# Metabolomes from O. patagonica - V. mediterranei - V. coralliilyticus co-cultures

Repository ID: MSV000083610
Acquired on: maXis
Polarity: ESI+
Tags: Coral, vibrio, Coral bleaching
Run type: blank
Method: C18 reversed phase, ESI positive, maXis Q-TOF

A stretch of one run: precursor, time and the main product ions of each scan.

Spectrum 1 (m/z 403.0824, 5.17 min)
peak_mz,Relative
278.0787,100
326.0424,53
279.0726,42
403.0859,40
249.0748,34
280.0785,33
261.0687,30
152.0726,29
256.2597,27
310.0565,26
231.1123,21
174.0978,18
193.1238,15
105.0696,15
231.9918,15
273.0190,15
287.0863,15
329.0172,14
304.0329,13
295.0524,13
191.1082,13
258.0722,13
313.0670,13
262.0764,13
167.1021,12
291.0865,12
153.0647,12
145.0273,12

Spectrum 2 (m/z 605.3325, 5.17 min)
peak_mz,Relative
209.1178,100
135.0810,61
173.0970,47
115.0737,25
133.0645,14
191.1089,10
174.0993,10
210.1177,9
105.0713,6
175.1141,6
136.0831,6
323.1763,5
285.1660,5
323.1995,5
207.0979,4
171.1032,4
339.1815,4
147.0754,4
211.1230,4
306.1743,4
324.1945,4
272.1336,4
491.0236,4
231.1523,3
340.1729,3
161.0626,3
172.0997,3
193.0003,3

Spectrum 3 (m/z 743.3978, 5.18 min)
peak_mz,Relative
743.3971,100
115.0765,6
741.4374,6
209.1119,5
225.1494,5
493.8242,3
99.0830,3
383.2363,3
173.0940,3
265.0213,3
271.0144,3
381.2007,3
311.1443,3
342.1358,2
554.3384,2
161.0260,2
325.2075,2
709.0869,2
479.1795,2
581.3766,2
723.0446,2
741.0451,2
443.2406,2
250.0379,2
287.1017,2
741.0717,2
654.0120,2
423.2242,2

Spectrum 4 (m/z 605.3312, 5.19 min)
peak_mz,Relative
209.1173,100
173.0965,77
135.0808,73
171.0982,25
210.1200,16
191.1096,15
133.0629,15
97.0630,10
174.1011,9
189.1115,9
147.0822,9
136.0819,9
285.1803,8
305.1546,7
161.0952,7
565.0811,7
229.1447,6
211.1234,6
453.0252,6
105.0600,6
307.1685,6
115.0725,5
125.0616,5
177.1166,5
259.1569,5
369.2052,5
323.2079,5
127.0150,5

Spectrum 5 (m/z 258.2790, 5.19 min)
peak_mz,Relative
258.2783,100
153.0689,12
240.2668,12
129.0490,12
123.1200,9
256.1498,8
181.1234,7
256.2668,7
145.1022,7
109.1012,7
225.0358,7
191.0007,7
211.1118,7
231.1557,6
169.1012,5
211.0918,5

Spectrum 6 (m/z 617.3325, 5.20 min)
peak_mz,Relative
173.0971,100
540.0099,85
135.0813,82
209.1176,61
237.1164,47
117.0891,46
477.9857,40
558.0170,37
455.9881,37
475.9905,35
290.9271,34
289.9395,31
191.1032,27
393.9688,25
99.0794,24
210.1179,21
341.1738,21
192.1108,20
267.9447,20
115.0708,20
331.9563,20
121.1105,19
247.9979,19
614.3549,18
291.9344,18
415.9781,18
219.1012,18
101.0014,18

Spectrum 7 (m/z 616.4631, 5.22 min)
peak_mz,Relative
117.0901,100
135.0794,53
175.1296,53
103.0405,51
540.0121,49
136.0811,45
173.0952,39
414.9864,36
541.0309,35
159.0408,34
557.9700,32
477.9796,30
231.0198,28
176.1129,27
190.9864,27
310.9417,27
156.1009,26
219.1027,26
192.1087,25
163.0867,24
145.0619,24
209.1182,24
159.0813,24
187.1004,24
393.1474,24
243.1606,23
599.1024,23
103.0148,23

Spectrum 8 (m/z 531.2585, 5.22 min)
peak_mz,Relative
135.0830,100
173.0955,68
209.1169,51
219.1001,46
174.1005,37
210.1254,28
137.0883,22
220.1050,21
191.0896,20
167.0252,20
131.0265,19
201.1030,19
298.1235,18
147.0925,18
145.0593,18
102.0557,16
216.2528,16
116.0789,16
207.0270,16
381.0225,16
323.0325,15
529.2917,15
251.1467,14
359.0481,14
387.0791,14
468.0170,14
291.2648,14
515.0733,14

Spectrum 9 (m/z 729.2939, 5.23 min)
peak_mz,Relative
729.2889,100
367.1374,24
539.2062,20
453.1672,17
385.1538,14
281.1024,12
471.1873,12
643.2589,11
195.0673,11
282.1067,7
454.1852,7
233.1727,6
626.2407,6
557.2278,6
522.0472,5
299.1023,5
489.0116,5
556.9750,5
368.1405,4
450.2237,4
673.0252,4
135.0824,4
502.0304,4
590.9845,4
219.0975,4
654.9555,4
386.1467,4
481.0475,4

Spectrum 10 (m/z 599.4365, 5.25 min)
peak_mz,Relative
117.0906,100
109.0127,21
151.0158,21
95.0873,20
496.0192,19
139.1084,18
99.0765,17
233.1692,16
109.1079,15
101.0593,15
261.0082,15
362.4107,15
231.0247,14
267.1635,14
204.0842,13
117.0687,13
202.0200,13
333.1479,13
260.0645,13
175.1356,13
380.1493,13
508.9955,12
128.1047,12
254.0669,12
446.0133,12
453.1726,12
291.0269,11
449.0488,11

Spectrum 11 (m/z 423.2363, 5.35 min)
peak_mz,Relative
423.2328,100
121.0043,78
377.2275,50
378.2376,20
209.1188,16
176.0894,14
323.0063,14
377.1824,14
203.0193,13
364.0448,13
119.0057,13
281.1174,13
277.0460,11
255.0928,11
108.0489,11
135.0778,11
196.0918,11
381.0570,11
325.2821,10
181.0219,10
363.0243,10
217.0364,10
208.0224,9
122.9995,9
195.1037,9
240.1085,9
312.3799,9
307.1524,9

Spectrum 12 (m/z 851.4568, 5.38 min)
peak_mz,Relative
209.1178,100
567.3016,20
210.1190,17
173.0959,14
325.2133,12
399.2188,8
135.0821,8
211.1295,8
133.0731,7
161.1167,7
815.0538,7
233.1512,6
143.1017,6
492.2430,6
543.1338,6
569.3052,6
158.9892,6
95.0881,6
225.0724,6
441.4931,5
751.1240,5
219.0494,5
136.0886,5
701.0779,5
209.0896,5
342.1726,5
401.1005,5
267.1255,5

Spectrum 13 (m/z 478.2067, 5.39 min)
peak_mz,Relative
131.0358,100
135.0825,57
265.1087,34
132.0371,27
173.0951,23
237.1166,23
117.0792,22
379.0266,21
159.0279,20
219.1016,20
211.0546,19
198.0240,18
109.1003,17
173.1299,16
345.0182,16
183.1126,16
119.0172,15
313.2079,15
144.0529,15
238.1074,15
154.0898,15
202.1095,15
145.0630,14
162.9986,14
277.1344,14
312.0339,14
343.0135,14
143.0765,14

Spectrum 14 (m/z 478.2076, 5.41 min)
peak_mz,Relative
131.0330,100
237.1066,80
135.0824,35
173.0964,31
437.0369,27
265.1061,25
476.3415,23
157.1021,15
183.0830,12
227.0335,11
225.0413,11
327.0348,10
230.9688,10
152.0621,10
231.0980,10
219.1411,10
319.0135,10
417.0407,10
161.0950,9
331.0138,9
343.2085,9
306.0728,9
363.0279,9
284.9233,9
307.1964,9
336.1034,9
476.3073,9
240.0755,8

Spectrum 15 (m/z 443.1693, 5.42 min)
peak_mz,Relative
173.0947,100
131.0329,75
135.0771,19
145.0624,14
109.1037,11
194.8780,10
191.1066,10
187.1445,9
250.1177,9
223.1713,9
143.0812,9
152.0601,8
205.0897,8
107.0819,8
174.0979,8
235.1163,8
238.0085,8
233.1478,8
250.9955,8
316.0360,7
197.1479,7
131.0813,7
144.9620,7
193.0062,7
167.0699,7
340.3228,7
247.1133,7
356.9755,7

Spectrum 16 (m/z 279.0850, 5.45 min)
peak_mz,Relative
262.0810,100
279.0833,34
261.0710,30
263.0825,17
201.0350,15
185.0417,14
211.0323,10
125.0027,10
246.1072,9
223.0544,8
204.0931,8
247.1054,7
202.0463,7
251.0526,6
222.0489,6
154.0797,6
277.2485,6
260.2376,5
228.0941,5
194.0939,5
147.0224,4
197.0363,4
260.0646,4
129.0718,4
161.0810,4
245.1162,4
169.0688,4
202.0255,4

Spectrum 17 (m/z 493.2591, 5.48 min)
peak_mz,Relative
135.0807,100
107.0490,37
209.1176,29
251.1107,22
173.0982,21
347.0719,18
243.1635,18
239.0150,18
325.1824,17
129.0380,16
137.0869,16
397.0825,16
315.0369,16
139.0734,15
228.0487,15
191.1021,14
157.0739,14
295.1498,13
395.0357,13
397.2680,13
419.1690,13
131.0547,13
200.1060,13
135.0622,13
353.9625,13
399.2564,13
333.0200,12
451.0621,12

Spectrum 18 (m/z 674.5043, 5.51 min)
peak_mz,Relative
175.1356,100
117.0928,51
233.1769,26
209.1152,22
209.0537,16
135.0400,16
223.0116,15
189.0114,15
157.1169,14
213.1284,14
405.2089,13
512.1368,13
125.0225,13
246.0087,13
303.0782,13
179.1833,12
173.0944,12
365.1836,12
389.0128,12
526.9625,12
406.2258,11
521.0842,11
339.2516,11
191.0680,11
349.2532,11
439.9824,10
314.1165,10
329.0246,10

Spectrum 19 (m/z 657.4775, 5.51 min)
peak_mz,Relative
117.0913,100
135.0819,56
209.1185,38
115.0793,30
233.1676,28
625.3470,25
493.2542,21
325.1950,19
326.1455,18
133.0308,16
97.0725,16
112.0801,15
145.0036,15
545.0061,15
577.0546,15
357.0463,14
99.0821,14
390.9747,13
639.0212,13
214.0585,13
573.0176,13
135.1208,13
341.2630,12
175.1398,12
383.2808,12
655.3718,12
226.1456,12
483.3083,12

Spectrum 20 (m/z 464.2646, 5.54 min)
peak_mz,Relative
209.1196,100
135.0805,27
173.0980,20
136.0836,17
210.1165,16
287.1523,16
374.1264,15
237.1121,13
161.1016,12
113.0616,11
167.0103,10
189.1668,10
206.1232,10
171.1093,9
199.1166,9
185.0995,9
407.0508,9
223.0742,9
263.1566,8
115.0762,8
278.1675,8
269.0914,7
345.2270,7
303.2021,7
319.1002,7
425.0401,7
167.1034,7
206.9998,7

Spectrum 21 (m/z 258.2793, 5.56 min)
peak_mz,Relative
258.2823,100
240.2720,21
208.0295,6
203.1411,5
202.0568,5
161.1207,5
167.0561,5
207.0413,4
117.0158,4
167.0866,4
226.0515,3
242.2801,3
169.0362,3
171.1198,3

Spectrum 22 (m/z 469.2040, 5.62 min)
peak_mz,Relative
469.2103,100
326.9836,23
119.0884,22
323.0459,20
111.0489,19
313.0065,19
135.1171,18
159.0815,18
249.0006,18
363.0330,17
183.1512,17
367.2305,17
221.1558,17
429.0568,16
360.0216,16
135.1334,15
252.1832,15
225.0422,14
214.0788,14
113.0200,14
145.0886,14
163.0379,13
355.1706,13
371.0213,12
247.0709,12
123.0825,12
467.0772,12
313.0441,12

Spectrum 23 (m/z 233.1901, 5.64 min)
peak_mz,Relative
217.1597,100
233.1929,73
218.1619,41
201.1294,20
161.1286,16
144.0751,14
133.1011,11
134.1033,11
107.0831,9
133.0628,8
138.0949,8
206.0854,7
132.9222,7
175.1208,7
161.0952,7
193.0950,6
197.1289,5
207.0517,4
176.8327,3

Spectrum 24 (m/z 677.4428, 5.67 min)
peak_mz,Relative
677.4450,100
237.1109,7
117.0912,6
297.0006,6
135.0820,5
577.0556,5
517.4186,5
219.0061,5
325.3013,5
360.1565,5
617.0244,5
379.3186,5
167.0147,5
169.1368,5
396.0234,5
265.0265,5
338.2554,4
332.2787,4
367.2028,4
361.2087,4
569.0707,4
337.0193,4
177.0110,4
257.0237,4
335.2640,4
375.0579,4
401.0489,4
618.9239,4

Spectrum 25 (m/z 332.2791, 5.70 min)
peak_mz,Relative
225.0436,100
207.0319,59
223.0653,43
226.0472,32
299.0627,27
281.0516,22
171.0156,15
300.0619,14
283.0278,14
330.2760,11
224.0703,11
282.0484,7
121.0095,7
137.1315,6
209.0333,6
161.1212,6
301.0551,6
225.0088,6
208.0394,5
159.1088,5
98.0521,5
239.1108,5
156.0993,4
109.0594,4
122.0181,4
209.0065,4
301.0826,4
95.0854,4

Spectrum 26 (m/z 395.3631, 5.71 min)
peak_mz,Relative
197.2000,100
379.3150,96
395.3616,54
377.3487,46
198.1885,31
380.3070,18
378.3543,9
180.1732,9
377.3119,8
107.0873,8
145.0257,7
281.0598,7
197.1381,7
174.1079,6
250.0397,6
171.0448,6
143.0229,6
175.0074,6
193.1270,6
325.1285,6
181.1736,6
256.0366,6
317.1265,6
143.0873,6
131.0322,6
240.1306,6
199.1918,5
139.1304,5

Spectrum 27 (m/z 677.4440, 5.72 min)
peak_mz,Relative
677.4410,100
115.0749,8
265.1174,7
135.0775,7
605.9130,7
362.2500,6
131.0262,6
183.0455,6
369.2531,6
419.1641,6
333.2055,6
221.1514,6
273.0388,6
367.2021,6
367.2471,5
468.9966,5
360.2364,5
561.0385,5
270.1442,5
346.0963,5
461.2934,5
446.0741,5
277.1824,5
336.2372,5
384.0515,5
556.9955,5
640.3295,5
231.1582,4

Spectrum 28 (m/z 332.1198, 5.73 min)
peak_mz,Relative
225.0420,100
207.0320,48
223.0649,47
299.0644,26
281.0510,24
226.0470,13
227.0322,12
283.0245,11
300.0583,9
224.0644,9
209.0139,8
208.0324,7
171.0150,6
191.0031,5
265.0203,4
228.0350,4
283.0514,4
301.0629,4
330.2838,3
282.0477,3
224.9970,3

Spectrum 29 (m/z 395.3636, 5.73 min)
peak_mz,Relative
379.3185,100
380.3199,28
377.3456,12
291.0414,11
109.0997,10
141.0520,10
148.0429,9
197.1355,9
285.0209,9
362.1348,9
117.0156,9
236.0944,9
381.2939,9
167.0615,9
303.9845,9
167.1089,9
148.0664,9
215.1071,9
317.2989,9
197.0540,8
346.0713,8
121.0978,8
335.1523,8
198.1846,8
197.2080,8
181.1763,7
179.0678,7
351.1564,7

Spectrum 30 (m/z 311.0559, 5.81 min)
peak_mz,Relative
294.0535,100
185.0421,85
295.0545,31
296.0534,12
186.0331,9
184.0316,8
137.1344,5
95.0829,5
172.0576,4
109.1007,4
141.0733,4
123.1166,4
195.1388,4
201.1225,4
155.0831,4
186.1054,4
133.1041,3
152.0596,3
142.9454,3
262.0845,3
163.0353,3
233.0052,3
170.1492,3
295.1111,3
185.0894,3
132.9089,3

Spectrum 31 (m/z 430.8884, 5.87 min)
peak_mz,Relative
98.9860,100
210.9465,17
107.0891,13
151.0734,10
95.0515,9
116.0775,8
301.0364,8
170.1248,8
316.1916,8
251.2010,7
351.1991,7
221.0230,7
218.1087,7
405.1606,7
352.1373,7
255.2098,7
253.1019,7
163.0723,6
212.1572,6
246.0451,6
208.9639,6
386.2391,6
387.1555,6
373.0725,6
351.1230,6
275.0223,5
193.0268,5
406.1622,5

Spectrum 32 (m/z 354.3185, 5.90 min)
peak_mz,Relative
131.0902,100
117.0717,71
352.2962,65
143.0906,55
99.0604,50
100.0708,47
272.2444,47
113.0830,36
251.2774,34
304.0003,33
97.0431,32
333.3022,32
102.0404,31
337.2994,31
111.0619,31
137.0917,30
132.0950,29
259.2067,29
279.1128,29
129.0711,28
282.2791,28
114.0784,27
196.1253,27
251.1576,27
183.1235,26
311.2259,26
133.0854,26
167.1149,25

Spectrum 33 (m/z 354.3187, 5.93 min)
peak_mz,Relative
105.0715,100
185.0254,88
113.0794,86
131.0881,84
100.0656,69
117.0738,69
173.1312,60
97.0980,55
313.1733,55
253.1441,54
129.0774,53
106.0731,52
169.0399,52
121.1029,50
201.1702,49
331.2948,49
288.0405,48
156.1284,48
215.1823,47
281.0484,46
136.0845,44
161.0974,44
231.0800,43
97.0387,42
265.2169,42
149.0964,41
99.0598,41
275.1320,40

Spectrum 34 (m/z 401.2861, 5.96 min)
peak_mz,Relative
401.2873,100
296.2939,15
153.0047,7
259.2107,7
399.3264,6
121.0105,6
151.1082,5
115.9586,5
293.0878,4
201.1686,4
158.1231,4
192.1427,4
240.2387,4
184.9965,4
314.1227,4
347.0319,4
226.1026,4
381.3228,4
131.0846,3
144.0162,3
291.2304,3
222.1935,3
241.0482,3
214.9828,3
261.0290,3
193.1908,3
340.2007,3
368.0788,3

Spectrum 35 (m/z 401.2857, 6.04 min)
peak_mz,Relative
401.2873,100
296.3051,28
297.2993,26
136.1204,16
117.0738,16
149.0978,14
165.1689,14
159.0811,14
147.0812,14
227.2160,13
109.1034,13
261.1108,12
330.2880,12
221.1368,11
123.9523,11
389.8165,11
285.1736,10
335.1584,10
286.2245,10
159.1240,10
381.3148,9
251.2066,9
325.1862,9
316.2051,8
175.0901,8
327.1868,8
213.0102,8
380.3279,7

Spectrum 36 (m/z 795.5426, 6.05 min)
peak_mz,Relative
795.5447,100
173.0902,5
699.1840,5
717.0372,3
117.0915,3
175.0167,3
793.5458,3
245.1215,3
403.1747,3
223.1184,3
775.8964,3
157.0975,3
259.1414,3
698.9803,3
455.2413,3
151.0188,3
283.0968,3
691.1879,3
234.1734,2
473.2708,2
653.0092,2
235.1818,2
295.0295,2
311.0634,2
417.2411,2
403.0356,2
677.0430,2
438.2054,2

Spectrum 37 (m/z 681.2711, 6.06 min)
peak_mz,Relative
681.2726,100
591.2693,44
635.2588,21
135.0790,19
353.2838,15
275.0360,14
417.7404,13
679.2407,13
127.0729,13
413.2646,13
494.2510,13
269.1997,12
545.2819,12
203.0182,12
267.1702,11
511.0219,11
108.0352,11
201.0568,11
557.1096,11
599.0574,11
115.0762,11
359.1909,10
491.0750,10
589.0689,10
159.0244,10
533.3713,10
620.3920,10
236.1345,9

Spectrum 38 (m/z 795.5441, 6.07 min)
peak_mz,Relative
795.5446,100
539.0266,2
111.0831,2
318.9981,2
123.1077,2
170.0486,2
155.0515,2
347.2183,2
749.3081,2
587.0181,2
259.0962,2
259.2526,2
745.0798,2
613.0776,2
571.0441,1
753.0699,1
265.0265,1
609.0920,1
222.9871,1
518.1652,1
758.4301,1
339.1180,1
363.1733,1
356.2160,1
535.4581,1
759.0684,1
509.0300,1
640.9716,1

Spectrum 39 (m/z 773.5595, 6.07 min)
peak_mz,Relative
117.0927,100
175.1328,48
115.0763,24
627.1178,23
101.0955,23
259.0611,18
191.0946,18
201.0109,17
289.2475,17
564.9935,17
110.1054,17
292.2274,16
631.0807,16
589.3505,16
397.3162,16
155.0694,15
449.2729,15
633.0901,15
369.0610,15
531.0303,15
256.1102,14
179.1381,14
249.1131,14
466.9877,14
145.0013,14
233.1748,14
180.0289,14
382.0570,14

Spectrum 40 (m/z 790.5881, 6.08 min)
peak_mz,Relative
117.0896,100
175.1344,81
233.1702,52
222.9966,27
235.1775,23
99.0841,21
175.1154,20
248.0325,20
305.0417,19
545.0474,19
131.0744,19
558.1337,19
775.1132,18
521.1367,18
654.9988,17
337.2155,17
710.0731,17
528.9944,16
337.1798,16
689.0187,16
643.3038,16
581.4223,16
343.1338,15
291.2347,15
645.0721,15
111.0847,14
243.0076,14
277.0090,14

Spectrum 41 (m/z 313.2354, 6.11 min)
peak_mz,Relative
313.2354,100
129.0686,16
199.1454,15
278.2164,15
149.1315,15
238.1134,13
216.1587,13
251.1358,13
178.1607,12
207.1732,12
255.2307,12
132.0563,11
133.0995,11
210.1043,11
123.0766,11
208.0877,10
151.1107,10
277.2090,10
287.0978,9
99.0428,9
215.0762,8
121.0989,7
174.1787,5

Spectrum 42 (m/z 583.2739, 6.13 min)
peak_mz,Relative
583.2694,100
558.0153,28
310.2399,11
475.9803,11
224.1658,11
293.2036,11
413.9665,9
339.0757,8
213.1237,8
127.0735,8
257.1089,8
105.0090,8
101.0396,8
175.1386,8
236.1722,8
547.3387,7
379.0676,7
495.0255,7
330.1307,7
565.2592,7
165.0558,7
125.0183,7
315.1845,7
538.2690,7
209.1117,6
411.9835,6
239.1298,6
331.1722,6

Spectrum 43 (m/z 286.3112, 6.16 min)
peak_mz,Relative
286.3111,100
268.2982,22
137.0103,13
269.3058,11
118.9991,11
134.9978,10
143.0927,9
133.0792,8
227.1470,7
202.1383,7
197.0957,6
211.1408,6
139.1120,6
137.1291,6
204.0738,5
95.0836,4
121.0131,4
239.2453,4
237.2200,3
252.0520,3

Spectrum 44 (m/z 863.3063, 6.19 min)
peak_mz,Relative
622.0306,100
242.2847,62
623.0353,15
243.2896,5
624.0343,5
622.1072,5
540.0070,4
415.0485,4
541.0624,3
143.0688,3
604.4283,3
797.0968,3

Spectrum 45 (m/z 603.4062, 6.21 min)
peak_mz,Relative
603.4089,100
242.2843,12
228.1418,5
184.0401,4
287.1755,4
254.7575,4
544.0936,3
180.9898,3
473.4447,3
333.1638,3
601.3386,3
377.2251,3
557.9938,3
213.0056,3
365.1020,3
327.2233,3
402.3079,3
534.9506,3
214.9896,3
221.0030,3
318.2038,3
601.4905,3
294.0070,2
347.0192,2
107.0874,2
247.0163,2
330.2132,2
197.0055,2

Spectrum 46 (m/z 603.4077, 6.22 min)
peak_mz,Relative
603.4038,100
242.2918,16
197.0106,9
164.9854,8
222.1329,6
399.2169,6
405.0394,6
175.0937,5
336.1312,5
505.0369,5
201.0711,5
601.2473,5
249.0775,5
349.2354,5
319.2222,5
191.0806,5
444.9774,5
284.0869,5
308.2472,5
195.0017,5
245.7539,5
173.0918,4
233.1894,4
151.1449,4
245.1879,4
307.1473,4
335.2263,4
277.2139,4

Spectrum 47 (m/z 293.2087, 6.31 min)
peak_mz,Relative
233.1903,100
234.1925,14
217.1617,11
158.0234,7
233.1559,6
172.0347,6
172.0184,6
245.1839,6
152.0706,5
156.9971,5
217.0729,5
163.0357,5
212.1442,4
190.1191,4
177.1276,4
195.1024,3

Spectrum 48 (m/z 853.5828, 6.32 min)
peak_mz,Relative
853.5881,100
226.1085,4
835.1221,4
421.2318,4
252.0359,4
768.0661,3
459.0328,3
442.0555,3
491.1982,3
234.1824,3
796.0768,3
253.1484,3
422.1026,3
321.1386,3
417.2659,3
615.4078,3
647.0435,3
751.0269,3
739.0583,2
479.2188,2
731.0671,2
747.0052,2
293.2073,2
483.1990,2
307.0765,2
509.1946,2
365.1328,2
638.0787,2

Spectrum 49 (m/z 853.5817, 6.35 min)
peak_mz,Relative
853.5820,100
347.7487,5
229.0395,5
207.1865,5
473.0665,5
341.0536,4
817.0775,4
481.4416,4
123.0406,4
721.0312,4
656.5189,4
699.0632,4
153.1284,4
771.9943,4
211.0887,4
701.0073,4
233.0359,4
363.2980,4
416.0507,4
721.1144,4
850.1302,4
311.2728,4
497.0466,4
753.0945,3
817.1122,3
341.0973,3
381.3891,3
279.1428,3

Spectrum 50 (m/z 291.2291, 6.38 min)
peak_mz,Relative
171.0131,100
121.0143,88
155.0166,55
137.0074,42
153.0001,29
172.0190,23
172.9964,22
156.9978,19
291.2274,17
159.1200,15
250.1979,14
138.0081,11
191.1409,11
211.1422,10
272.2139,10
168.0504,9
215.0320,8
232.2314,8
243.1712,8
269.1042,8
192.0075,8
233.1828,8
138.9837,7
170.9839,7
241.9132,6
122.0110,6

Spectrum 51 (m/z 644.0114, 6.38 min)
peak_mz,Relative
171.0146,100
391.3087,54
137.0095,52
121.0136,52
153.0044,26
644.0156,26
262.2532,25
561.3981,22
519.5153,21
155.0251,17
337.2978,16
319.1277,16
138.1282,15
138.0320,14
309.0481,14
215.1091,14
156.0267,14
111.1153,13
139.0261,13
304.1873,13
373.3016,13
596.1118,12
234.9751,12
623.7444,12
135.0603,12
256.2613,12
609.3541,11
122.0102,11
